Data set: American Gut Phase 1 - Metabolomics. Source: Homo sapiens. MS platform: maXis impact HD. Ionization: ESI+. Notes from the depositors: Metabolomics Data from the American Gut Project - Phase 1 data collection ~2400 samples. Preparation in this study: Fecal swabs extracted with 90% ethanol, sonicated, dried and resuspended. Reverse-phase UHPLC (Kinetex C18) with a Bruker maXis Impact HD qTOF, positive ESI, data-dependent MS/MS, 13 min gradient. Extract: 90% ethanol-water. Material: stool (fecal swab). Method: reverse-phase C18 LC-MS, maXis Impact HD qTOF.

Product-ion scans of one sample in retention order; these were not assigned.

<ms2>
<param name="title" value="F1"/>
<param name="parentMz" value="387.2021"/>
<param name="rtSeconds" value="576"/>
<x>177.107 224.991 259.209 283.152 341.013 341.193 342.753 385.250 385.284 387.198</x>
<abundance>5 4 3 4 3 12 4 21 9 100</abundance>
</ms2>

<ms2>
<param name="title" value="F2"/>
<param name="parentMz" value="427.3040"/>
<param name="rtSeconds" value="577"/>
<x>99.111 191.040 214.110 253.122 289.213 337.227 401.344 425.189 425.284 427.306</x>
<abundance>6 5 7 6 8 5 11 6 8 100</abundance>
</ms2>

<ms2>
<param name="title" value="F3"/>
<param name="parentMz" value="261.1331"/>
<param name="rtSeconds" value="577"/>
<x>168.092 188.077 203.106 231.027 239.866 253.912 259.285 261.131</x>
<abundance>4 4 7 5 5 5 5 100</abundance>
</ms2>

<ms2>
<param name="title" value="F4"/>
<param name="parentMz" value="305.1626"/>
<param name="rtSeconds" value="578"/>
<x>159.036 225.185 303.109</x>
<abundance>33 73 100</abundance>
</ms2>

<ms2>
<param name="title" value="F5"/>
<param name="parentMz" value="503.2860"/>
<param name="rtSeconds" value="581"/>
<x>271.255 305.823 408.429 457.281 459.140 467.332 476.386 500.357 501.349 503.286</x>
<abundance>13 11 13 39 11 11 12 11 21 100</abundance>
</ms2>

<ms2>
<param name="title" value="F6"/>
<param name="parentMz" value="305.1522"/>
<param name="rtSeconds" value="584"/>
<x>80.946 136.056 184.885 205.054 305.156</x>
<abundance>5 5 5 5 100</abundance>
</ms2>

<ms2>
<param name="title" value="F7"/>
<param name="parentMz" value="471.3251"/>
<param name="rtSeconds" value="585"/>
<x>80.951 111.123 205.160 285.816 289.154 380.674 426.219 430.873 432.376 471.330</x>
<abundance>9 5 8 4 7 6 4 6 4 100</abundance>
</ms2>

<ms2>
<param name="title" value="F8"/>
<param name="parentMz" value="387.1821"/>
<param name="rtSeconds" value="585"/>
<x>170.081 211.091 299.128 311.215 341.190 342.188 384.441 385.102 385.253 385.287</x>
<abundance>19 18 21 13 100 28 16 15 51 54</abundance>
</ms2>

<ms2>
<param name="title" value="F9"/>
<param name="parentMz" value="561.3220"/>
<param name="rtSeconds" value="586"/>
<x>282.272 309.283 310.313 347.658 373.080 457.274 515.335 558.048 559.381 559.511</x>
<abundance>18 12 25 9 9 11 10 10 100 38</abundance>
</ms2>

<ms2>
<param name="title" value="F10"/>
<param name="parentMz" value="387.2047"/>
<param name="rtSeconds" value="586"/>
<x>80.939 135.114 149.137 177.068 341.195 371.226 384.975 385.260 385.291 387.199</x>
<abundance>6 7 6 7 32 17 6 19 18 100</abundance>
</ms2>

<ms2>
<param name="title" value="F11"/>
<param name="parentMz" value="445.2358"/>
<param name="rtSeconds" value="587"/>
<x>107.955 165.070 276.120 277.005 283.156 371.228 399.230 443.297 443.335 445.239</x>
<abundance>9 7 7 6 5 5 8 23 43 100</abundance>
</ms2>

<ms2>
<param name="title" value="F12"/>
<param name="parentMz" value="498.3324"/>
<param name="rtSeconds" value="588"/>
<x>87.043 367.174 455.008 457.341 494.555 495.572 495.800 496.336 496.578 498.326</x>
<abundance>18 9 10 33 9 100 10 15 13 12</abundance>
</ms2>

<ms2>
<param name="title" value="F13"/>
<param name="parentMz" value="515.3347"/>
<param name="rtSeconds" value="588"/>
<x>166.090 167.071 177.109 244.231 300.970 393.207 512.373 512.512 513.339 513.512</x>
<abundance>51 56 67 54 54 57 56 56 86 100</abundance>
</ms2>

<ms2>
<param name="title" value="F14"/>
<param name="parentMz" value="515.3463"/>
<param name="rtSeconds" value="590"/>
<x>87.043 190.903 207.175 244.097 342.920 395.262 427.263 432.974 475.293 498.323</x>
<abundance>58 100 52 50 39 40 39 39 40 45</abundance>
</ms2>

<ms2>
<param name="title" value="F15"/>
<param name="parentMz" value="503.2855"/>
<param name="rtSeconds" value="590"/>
<x>80.948 140.072 182.939 184.888 203.060 424.338 457.283 458.276 501.330 503.282</x>
<abundance>5 5 5 6 8 6 12 6 6 100</abundance>
</ms2>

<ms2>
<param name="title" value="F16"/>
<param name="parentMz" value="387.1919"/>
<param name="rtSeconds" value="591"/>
<x>80.949 82.946 104.076 237.149 283.155 341.202 342.188 342.215 384.445 385.260</x>
<abundance>17 20 16 20 19 84 18 17 21 100</abundance>
</ms2>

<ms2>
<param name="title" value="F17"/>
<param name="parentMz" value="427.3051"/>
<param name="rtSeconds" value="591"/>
<x>90.976 117.092 191.183 249.913 281.115 354.352 365.179 386.998 389.009 427.304</x>
<abundance>8 5 6 4 5 6 7 6 6 100</abundance>
</ms2>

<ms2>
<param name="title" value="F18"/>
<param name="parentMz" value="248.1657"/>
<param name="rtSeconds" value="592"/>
<x>124.052 124.086 125.086 150.094 165.116 189.091 206.138</x>
<abundance>6 100 6 5 11 3 10</abundance>
</ms2>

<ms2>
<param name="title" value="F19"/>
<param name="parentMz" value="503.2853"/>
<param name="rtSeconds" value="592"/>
<x>88.051 191.904 298.984 335.207 410.084 482.219 500.321 500.383 500.411 503.283</x>
<abundance>9 4 5 5 5 5 7 7 6 100</abundance>
</ms2>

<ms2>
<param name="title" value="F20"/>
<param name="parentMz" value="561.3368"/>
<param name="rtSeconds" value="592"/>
<x>117.090 221.186 272.978 282.277 515.322 518.970 523.893 559.377 559.516 561.332</x>
<abundance>8 9 7 13 13 9 11 100 38 98</abundance>
</ms2>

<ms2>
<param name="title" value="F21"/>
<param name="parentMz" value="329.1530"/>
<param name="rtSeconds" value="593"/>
<x>133.082 158.960 162.992 207.119 225.114 263.893 309.229 327.353 327.384 329.155</x>
<abundance>7 7 9 9 9 10 6 7 14 100</abundance>
</ms2>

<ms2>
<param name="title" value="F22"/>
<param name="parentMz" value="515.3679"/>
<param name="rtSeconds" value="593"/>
<x>177.115 181.947 208.911 228.209 312.082 431.338 469.313 471.790 473.262 513.344</x>
<abundance>66 43 40 52 62 47 36 41 64 100</abundance>
</ms2>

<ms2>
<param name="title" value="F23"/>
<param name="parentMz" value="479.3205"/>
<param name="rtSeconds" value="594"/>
<x>89.061 98.984 124.935 223.055 267.175 315.016 321.864 335.197 455.064 479.322</x>
<abundance>8 12 12 9 9 8 8 7 8 100</abundance>
</ms2>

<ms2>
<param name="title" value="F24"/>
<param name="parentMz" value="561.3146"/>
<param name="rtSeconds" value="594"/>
<x>171.131 184.891 230.153 293.294 310.315 399.191 504.689 515.324 559.385 559.523</x>
<abundance>14 14 15 11 30 9 9 17 100 72</abundance>
</ms2>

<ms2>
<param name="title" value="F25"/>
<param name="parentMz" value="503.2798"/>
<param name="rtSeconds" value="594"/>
<x>80.950 87.043 107.968 284.813 337.228 457.281 460.294 501.328 501.393 503.283</x>
<abundance>10 15 6 7 6 13 8 15 11 100</abundance>
</ms2>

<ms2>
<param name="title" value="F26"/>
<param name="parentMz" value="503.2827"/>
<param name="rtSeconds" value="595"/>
<x>82.946 207.188 242.179 330.941 347.191 366.972 399.230 411.267 501.348 503.280</x>
<abundance>5 5 5 5 6 5 8 5 11 100</abundance>
</ms2>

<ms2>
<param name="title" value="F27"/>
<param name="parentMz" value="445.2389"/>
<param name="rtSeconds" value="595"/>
<x>93.067 107.962 175.158 341.205 342.206 399.246 427.306 443.303 443.334 445.238</x>
<abundance>7 8 9 5 5 7 6 11 14 100</abundance>
</ms2>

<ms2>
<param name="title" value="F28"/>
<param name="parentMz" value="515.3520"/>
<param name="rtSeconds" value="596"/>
<x>179.030 242.282 273.243 386.471 499.485 510.621 512.492 513.424 513.513 515.353</x>
<abundance>6 6 5 7 5 7 7 13 8 100</abundance>
</ms2>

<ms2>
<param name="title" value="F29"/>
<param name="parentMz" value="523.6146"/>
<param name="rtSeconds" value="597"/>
<x>117.091 177.118 190.901 253.791 330.843 374.412 479.325 480.118 480.323 493.278</x>
<abundance>21 27 100 19 28 27 43 27 23 20</abundance>
</ms2>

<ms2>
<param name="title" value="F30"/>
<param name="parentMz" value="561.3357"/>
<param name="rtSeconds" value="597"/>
<x>90.976 124.089 275.208 336.972 457.276 487.287 515.315 516.323 559.378 559.511</x>
<abundance>6 12 8 6 11 6 14 7 100 22</abundance>
</ms2>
